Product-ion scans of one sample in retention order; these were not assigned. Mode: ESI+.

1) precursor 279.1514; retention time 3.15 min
120.040	100
98.931	15
103.010	14
116.945	11
134.958	8
121.043	8
93.024	5
91.007	5
194.973	4
176.959	3
231.091	2
152.973	2
110.029	2
175.054	2
155.055	2
146.024	2
86.047	2
148.987	2
169.015	1
196.986	1
122.037	1
134.989	1
155.025	1
191.058	1
186.059	1
192.065	1
173.066	1
214.032	1

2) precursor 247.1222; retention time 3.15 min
120.040	100
174.097	55
112.992	16
175.100	10
103.010	8
202.999	7
121.042	6
72.029	6
175.001	6
157.067	6
110.027	5
117.027	5
119.034	5
154.040	5
100.031	5
219.123	4
130.025	4
202.092	4
175.987	4
156.054	4
91.008	4
84.989	3
105.027	3
102.925	3
131.011	3
147.983	3
129.031	3
148.042	2

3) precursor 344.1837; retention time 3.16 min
158.062	100
321.096	41
141.068	28
183.063	23
303.087	21
170.063	20
159.064	20
168.051	17
104.988	15
143.036	14
130.027	14
144.044	14
163.041	12
113.064	12
185.075	11
129.064	9
322.099	8
156.046	7
170.026	7
211.083	6
132.062	6
129.031	6
70.014	5
83.997	5
86.048	5
169.063	5
199.153	5
183.121	5

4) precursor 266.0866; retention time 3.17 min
182.020	100
134.009	21
164.988	13
166.992	8
219.033	7
248.075	7
266.087	6
231.049	6
183.023	5
216.022	5
84.031	4
120.938	4
237.040	4
184.016	3
130.025	3
194.021	3
144.044	3
135.009	3
107.006	3
205.025	3
165.029	3

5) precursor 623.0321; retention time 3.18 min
623.032	100
540.002	90
477.983	34
558.014	30
393.959	19
475.987	18
455.980	14
413.966	14
415.963	14
331.938	11
541.006	8
351.945	6
289.925	5
457.977	4
269.916	4
353.942	4
395.957	4
478.978	4

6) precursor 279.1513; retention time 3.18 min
120.041	100
98.930	22
116.945	12
103.009	10
134.960	7
121.042	5
173.041	5
194.971	5
176.961	4
152.975	4
132.064	3
196.985	3
235.063	3
86.049	2
101.905	2
175.994	2
176.988	2
231.095	2
129.031	2
212.982	2
110.028	2
177.066	2
131.976	2
263.093	2
93.023	2
130.026	2
140.034	2

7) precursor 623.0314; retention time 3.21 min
623.032	100
540.004	78
558.014	30
477.983	29
475.987	17
393.962	15
455.980	14
413.966	11
415.962	10
541.008	10
331.940	7
351.947	6
289.925	5
478.983	4
395.957	4

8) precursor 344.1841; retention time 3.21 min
158.063	100
141.066	23
185.077	22
187.115	19
168.049	18
159.064	15
143.038	13
144.043	12
163.043	12
170.030	11
113.066	10
86.049	10
104.989	9
156.046	8
170.064	8
110.025	7
196.045	7
142.086	6
184.047	5
101.027	5
142.071	5
130.025	5
171.069	4
197.052	4
321.099	4
129.065	4
117.018	3
240.104	3

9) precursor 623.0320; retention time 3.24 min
623.032	100
540.003	85
558.013	32
477.984	32
475.988	20
393.961	19
455.979	16
415.964	14
413.967	13
541.006	10
331.940	9
351.949	6
289.926	6
457.975	5
353.942	5
478.982	4

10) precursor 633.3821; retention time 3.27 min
633.383	100
371.180	96
86.048	93
187.114	92
258.087	87
245.164	78
215.113	72
201.096	69
284.143	66
389.193	58
270.125	58
173.097	49
276.100	38
474.286	36
171.043	34
502.280	34
361.196	33
240.074	33
484.272	33
353.169	31
183.084	31
252.113	25
520.295	23
326.191	22
372.187	22
397.236	21
197.102	21
302.152	19

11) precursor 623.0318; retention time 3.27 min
623.031	100
540.003	88
477.983	34
558.014	30
475.987	17
455.981	17
393.960	16
413.967	13
415.965	12
541.006	9
331.940	8
289.925	7
351.946	7
353.943	4
457.977	4
290.910	4

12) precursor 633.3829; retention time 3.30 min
633.383	100
187.114	74
371.180	69
215.112	65
389.193	62
258.088	62
86.049	59
284.142	53
245.163	45
201.096	41
270.124	40
173.098	38
474.292	37
189.058	35
171.044	32
240.075	28
302.153	26
353.171	26
326.193	25
276.098	24
484.274	23
183.083	22
361.194	19
397.236	19
372.180	19
343.183	18
252.113	18
346.220	17

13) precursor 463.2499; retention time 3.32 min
207.086	100
120.041	19
235.083	18
116.030	14
233.140	9
86.048	9
208.091	8
110.029	8
229.132	6
237.095	6
70.014	6
348.178	4
261.138	4
461.232	4
136.002	4
198.096	4
162.058	4
157.093	4
201.069	4
129.067	4
132.043	3
121.048	3
236.092	3
361.145	3
176.062	3
199.075	3
274.093	3
240.946	3

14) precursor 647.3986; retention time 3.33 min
215.113	100
647.399	88
187.115	84
284.141	77
385.198	59
245.163	56
86.049	51
272.105	47
197.100	40
403.208	31
367.187	31
189.058	27
498.290	25
290.116	25
254.093	24
171.045	24
516.298	24
433.258	23
302.154	22
346.219	22
266.130	19
534.309	19
488.300	18
397.234	18
161.058	15
386.202	14
375.214	13
328.207	13

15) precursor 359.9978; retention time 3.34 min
335.114	100
317.103	26
163.043	18
336.116	15
292.970	10
104.990	7
299.089	5
84.031	4
138.054	4
274.954	4
265.088	3
98.928	3
114.047	3
105.995	3
70.014	3
199.151	3
229.038	3
154.054	3
181.102	2
185.019	2
318.107	2
210.070	2
120.039	2
269.092	2
337.116	2
116.946	2
144.045	2
144.010	2

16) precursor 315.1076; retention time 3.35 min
149.025	100
104.990	67
150.029	11
110.029	9
98.931	8
292.969	6
116.945	6
194.970	5
120.041	5
86.047	4
188.090	4
231.102	4
119.045	4
226.943	4
205.060	4
256.932	3
207.099	3
210.059	3
259.103	3
106.002	3
166.089	3
274.960	3
186.047	3
168.046	3

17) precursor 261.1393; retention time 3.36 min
120.040	100
98.930	24
188.114	23
116.944	13
105.026	12
103.010	10
132.042	8
134.960	8
121.043	8
86.048	6
112.993	6
170.073	6
216.113	5
114.002	4
152.971	4
114.050	4
91.008	3
233.140	3
261.141	2
189.121	2
146.060	2
194.993	2
158.962	2
131.009	2
148.039	2
117.027	2
71.992	2
104.948	1

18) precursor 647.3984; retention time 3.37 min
215.113	100
187.114	78
284.142	77
647.395	74
245.163	64
272.106	50
337.090	44
385.197	41
86.049	36
197.099	35
171.044	33
403.210	29
498.288	27
488.301	22
189.059	21
290.114	21
302.156	21
161.058	18
346.220	17
386.202	17
516.297	15
367.188	15
534.307	15
216.119	14
142.086	12
273.108	11
266.131	11
370.220	11

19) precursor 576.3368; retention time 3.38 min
120.040	100
330.166	60
348.176	30
116.030	17
173.098	14
331.172	14
233.140	13
86.048	13
229.131	13
207.088	12
183.081	12
201.094	11
461.270	11
433.274	10
233.052	8
235.083	7
349.185	6
574.308	6
121.042	5
155.050	5
337.091	5
211.120	5
259.044	5
336.137	5
84.032	4
262.141	4
392.920	4
166.057	4

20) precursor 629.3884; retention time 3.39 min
197.100	100
284.143	75
86.049	48
367.185	46
266.130	39
187.114	38
245.164	36
215.114	27
385.200	23
254.092	22
368.175	18
171.043	18
349.174	16
346.219	15
629.389	15
498.285	14
189.059	13
198.104	13
272.105	12
433.261	11
350.158	11
397.238	9
238.128	9
169.101	9
339.192	9
161.060	9
302.154	9
120.041	8

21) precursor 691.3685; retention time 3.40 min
298.123	100
316.135	88
229.095	73
201.096	62
445.202	46
463.213	40
576.303	39
235.085	34
120.041	33
207.086	32
548.305	30
229.130	25
417.205	24
435.217	24
183.083	20
86.049	18
116.030	18
348.178	16
577.305	16
317.139	15
299.125	15
233.141	14
558.290	14
446.203	14
230.098	12
384.204	12
464.215	12
530.297	11

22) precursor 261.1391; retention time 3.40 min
120.040	100
98.930	64
116.944	36
188.114	20
134.961	17
112.992	15
105.026	10
152.971	8
86.048	7
216.112	7
132.043	7
121.041	7
114.051	6
170.072	4
189.117	4
194.988	4
114.002	4
103.010	4
159.074	4
158.967	3
129.030	3
146.060	3
175.990	3
131.034	3
145.051	3
261.138	3
139.965	2
176.983	2

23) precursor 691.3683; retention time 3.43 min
298.123	100
229.094	74
316.135	62
201.097	50
207.086	42
463.212	41
576.303	37
235.084	37
445.199	36
548.301	33
229.131	27
120.040	26
183.084	25
435.216	25
417.206	19
116.029	17
299.125	16
348.177	13
86.048	13
558.295	13
331.148	12
530.293	12
303.154	10
577.309	10
366.190	10
464.214	9
446.210	9
549.304	9

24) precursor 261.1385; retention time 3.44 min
98.930	100
116.944	44
134.959	32
120.041	13
176.976	11
152.973	10
194.988	8
101.907	8
158.963	6
188.116	6
138.951	5
130.025	4
115.045	4
102.923	4
114.049	4
104.950	4
99.935	3
152.932	3
148.039	3
142.975	3
153.976	3
139.966	3

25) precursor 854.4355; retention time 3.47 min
852.518	100
854.432	89
739.369	64
711.373	59
626.285	57
348.180	51
392.170	47
740.374	46
608.270	40
279.080	39
463.212	39
235.085	37
316.136	33
598.288	31
330.169	28
298.123	27
120.041	26
261.141	26
479.215	26
445.204	25
136.039	25
461.192	25
576.307	23
721.363	23
86.049	23
609.275	23
627.289	22
229.130	21

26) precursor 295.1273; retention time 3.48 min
120.040	100
130.027	21
222.103	14
112.992	11
121.046	10
131.032	10
103.011	8
98.930	7
194.970	7
91.009	5
223.106	4
132.041	4
154.029	4
118.021	3
144.043	3
193.075	3
116.943	3
295.129	3
267.132	3
156.042	2
178.983	2

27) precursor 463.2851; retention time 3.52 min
120.040	100
233.141	53
86.048	21
261.139	17
132.064	14
203.112	13
234.144	9
157.100	9
121.043	7
185.098	6
262.143	4
332.183	2
87.051	1
186.101	1
204.116	1
316.208	1

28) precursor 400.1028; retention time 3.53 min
400.101	100
328.077	39
133.932	7
329.081	5
115.918	5
313.053	4
84.033	3
354.088	3
110.030	2
281.085	2
327.070	2
247.908	2
130.026	2
273.080	2

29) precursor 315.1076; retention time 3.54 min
149.024	100
104.990	42
98.930	10
150.028	8
292.974	8
110.028	7
116.942	7
129.066	4
152.973	4
270.978	3
252.951	3
70.014	3
161.065	3
95.003	3
134.961	3
156.044	3
176.957	3
130.015	3
163.041	3

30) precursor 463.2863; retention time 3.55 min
120.040	100
233.142	42
86.049	21
132.064	15
261.138	12
203.113	11
234.143	9
157.100	8
185.098	8
121.043	6
262.141	2
103.008	2
332.179	2
130.028	1
316.938	1
204.116	1
166.029	1
133.066	1
84.031	1
186.105	1
132.026	1
287.154	1
130.960	1
135.039	1
87.051	1
240.082	1
199.121	1
245.169	1

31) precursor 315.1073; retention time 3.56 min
149.024	100
104.990	61
150.027	13
98.930	9
105.993	8
176.955	7
292.965	7
129.062	6
84.035	5
194.971	5
240.059	5
231.076	4
152.970	4
274.955	4
132.035	4
110.029	4
107.007	3
250.957	3
267.136	3

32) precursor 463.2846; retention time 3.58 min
120.040	100
233.140	51
86.049	23
261.139	19
203.111	15
132.065	13
157.099	11
234.144	9
185.100	8
121.041	6
262.146	3
254.071	3
332.178	3
129.066	2
136.040	2
235.099	2
125.982	2
70.013	2
87.053	2
107.041	2
394.203	2
253.176	2
245.104	2
351.226	2
110.030	2
112.042	2

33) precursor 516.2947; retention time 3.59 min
462.260	100
337.239	64
463.264	35
125.982	30
227.119	23
319.227	22
338.242	21
208.037	19
199.121	12
213.138	12
209.105	11
227.155	10
464.265	9
159.084	9
185.103	8
241.172	8
320.229	7
145.066	7
228.122	6
211.123	5
229.134	5
352.144	5
183.086	5
248.072	5
133.062	4
161.099	4
295.191	4
225.140	4

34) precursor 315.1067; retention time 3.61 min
149.025	100
104.990	41
98.930	18
144.029	17
123.051	11
150.028	10
116.947	8
292.973	6
110.029	6
105.994	5
237.095	5
194.974	4
134.957	4
289.136	4
95.037	4
226.939	4
216.004	4
185.061	3
212.984	3
211.015	3
95.003	3

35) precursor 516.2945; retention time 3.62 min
462.261	100
337.239	77
125.982	42
463.265	37
227.119	30
319.227	27
208.037	22
338.243	22
213.138	20
209.107	16
199.120	15
227.155	14
159.083	9
464.262	9
185.102	8
295.222	8
241.172	8
228.122	7
229.133	7
225.139	6
145.065	6
320.228	6
133.063	6
248.071	6
211.121	6
161.099	5
352.146	5
309.242	5

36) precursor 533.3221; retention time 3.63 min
462.260	100
337.239	42
463.263	33
125.983	17
227.119	13
480.272	12
147.969	10
319.226	10
338.242	9
464.260	8
209.106	7
213.137	6
484.242	5
208.037	5
199.120	5
395.243	4
502.256	4
352.142	4
227.156	4
159.082	4
413.253	3
241.170	3
320.232	3
481.279	3
295.189	3
234.056	2
500.211	2
248.075	2

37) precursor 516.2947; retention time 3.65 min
462.261	100
337.239	75
125.983	43
463.264	34
319.227	30
227.118	29
208.037	28
213.138	25
338.244	17
199.120	17
209.106	14
185.104	9
159.082	9
241.172	8
147.082	8
211.122	8
464.263	7
320.231	7
227.156	7
228.123	6
135.078	6
229.137	6
354.159	6
248.072	6
145.066	6
295.188	5
352.145	5
480.270	5

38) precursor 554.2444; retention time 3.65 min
554.243	100
536.233	9
484.244	5
520.268	5
537.237	4
538.280	4
147.968	4
518.218	3
502.256	3
395.246	2
413.255	2
485.242	2
337.095	1
503.264	1
539.282	1
70.013	1
521.268	1
325.162	1
500.204	1
519.226	1
195.043	1
110.032	1
337.247	1
136.939	1
359.217	1
158.061	1
539.238	1
211.123	1

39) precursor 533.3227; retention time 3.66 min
462.261	100
337.239	39
463.265	33
147.967	14
319.228	12
125.982	11
464.261	10
338.244	10
480.268	9
227.117	8
208.035	6
484.240	6
498.286	6
320.232	5
481.269	5
502.253	4
199.120	4
352.145	4
227.154	3
300.110	3
185.105	3
241.171	3
213.136	3
354.158	3
209.107	3
145.064	3
413.250	2
309.239	2

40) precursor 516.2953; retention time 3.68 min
462.262	100
337.238	81
125.983	55
463.265	41
227.119	38
319.226	32
227.153	28
208.037	25
338.242	23
199.122	23
213.139	20
209.107	20
159.084	17
211.120	15
157.067	12
185.103	12
183.087	11
241.172	11
320.226	10
229.137	10
464.261	9
210.109	9
293.212	9
86.048	8
309.239	8
228.123	8
110.031	7
239.158	7

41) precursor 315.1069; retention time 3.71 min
149.025	100
104.990	37
150.028	16
98.931	15
194.970	11
116.945	8
274.953	7
110.031	7
134.957	6
152.970	4
238.146	4
292.970	4
176.953	4
196.990	4
226.940	4
120.040	4
123.078	4
133.063	4
212.985	3
85.032	3
173.099	3
174.024	3
252.954	3
311.000	3

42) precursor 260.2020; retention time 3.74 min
200.173	100
98.930	62
134.959	31
116.946	27
152.972	26
176.976	8
101.905	8
201.176	6
158.965	5
182.161	5
175.995	5
157.978	4
252.955	4
194.989	3
110.029	3
139.962	3
182.974	3
99.934	3
120.044	3

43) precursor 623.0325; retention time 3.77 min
623.033	100
540.003	82
477.983	32
558.016	28
455.981	16
475.987	16
393.960	15
415.962	10
413.967	10
331.941	8
351.947	7
541.005	7
353.942	5
457.974	5
289.925	4
559.016	4

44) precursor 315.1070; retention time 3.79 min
149.024	100
104.990	62
98.931	19
110.026	8
116.947	8
150.027	6
214.004	6
134.960	6
138.916	5
84.033	5
197.945	5
209.080	5
245.086	4
212.945	4
194.965	4
292.972	4

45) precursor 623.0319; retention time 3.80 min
623.032	100
540.003	82
477.983	32
558.013	31
393.960	18
475.987	16
455.979	13
413.967	10
541.004	10
415.964	9
331.937	9
351.949	4
457.976	4
289.925	4

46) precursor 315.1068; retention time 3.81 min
149.024	100
104.990	30
98.930	11
150.026	8
292.969	8
152.972	8
194.971	7
134.957	6
123.076	5
120.042	5
240.031	5
274.958	5
123.043	4
176.957	4
212.984	4
250.914	4
105.992	3
154.974	3
214.008	3

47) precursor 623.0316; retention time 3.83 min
623.032	100
540.002	88
558.014	35
477.982	32
475.987	18
393.959	17
455.981	17
413.966	13
415.963	13
541.005	10
331.939	9
351.945	7
289.925	6
457.974	6
353.944	5
478.985	5

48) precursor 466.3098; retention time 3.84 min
412.275	100
337.239	73
319.226	32
413.279	29
227.119	23
338.242	18
209.106	18
213.137	17
158.048	16
199.121	14
320.231	14
227.155	12
159.083	10
211.121	10
225.140	8
295.223	7
147.082	7
229.135	7
185.103	7
430.287	7
241.173	6
157.067	5
161.100	5
145.064	5
241.136	5
239.157	5
201.135	4
171.085	4

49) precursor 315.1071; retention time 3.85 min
149.024	100
104.990	41
150.028	17
116.945	9
292.975	7
194.970	7
110.029	6
98.929	6
109.058	5
84.033	4
81.019	4
313.181	4
240.052	3

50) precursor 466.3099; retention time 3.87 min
412.276	100
337.239	81
319.226	46
227.119	34
413.279	33
209.106	28
213.138	25
158.048	23
338.243	21
227.156	18
199.121	17
159.083	14
211.122	13
320.229	11
229.134	10
225.139	10
293.209	9
241.172	9
295.225	9
161.099	8
157.067	8
147.082	8
145.065	8
185.103	8
183.087	7
243.151	7
201.137	7
430.287	7

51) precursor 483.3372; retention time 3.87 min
412.275	100
337.238	53
413.280	27
319.227	22
227.119	15
338.241	15
430.288	14
158.047	10
209.107	9
213.138	8
159.083	6
199.122	6
227.157	5
320.228	5
243.152	4
414.280	4
241.137	4
225.141	4
431.289	4
295.191	4
211.122	4
133.063	3
304.176	3
241.174	3
185.103	3
229.134	3
215.155	3
309.237	3

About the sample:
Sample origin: Photobacterium galatheae
Mass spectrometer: impact HD
Medium: DSMZ medium 830
Strain: DSM 100496
Setting: growth temperature 28 C
Extract: methanol
Dataset: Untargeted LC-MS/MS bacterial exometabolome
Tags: Natural products
MassIVE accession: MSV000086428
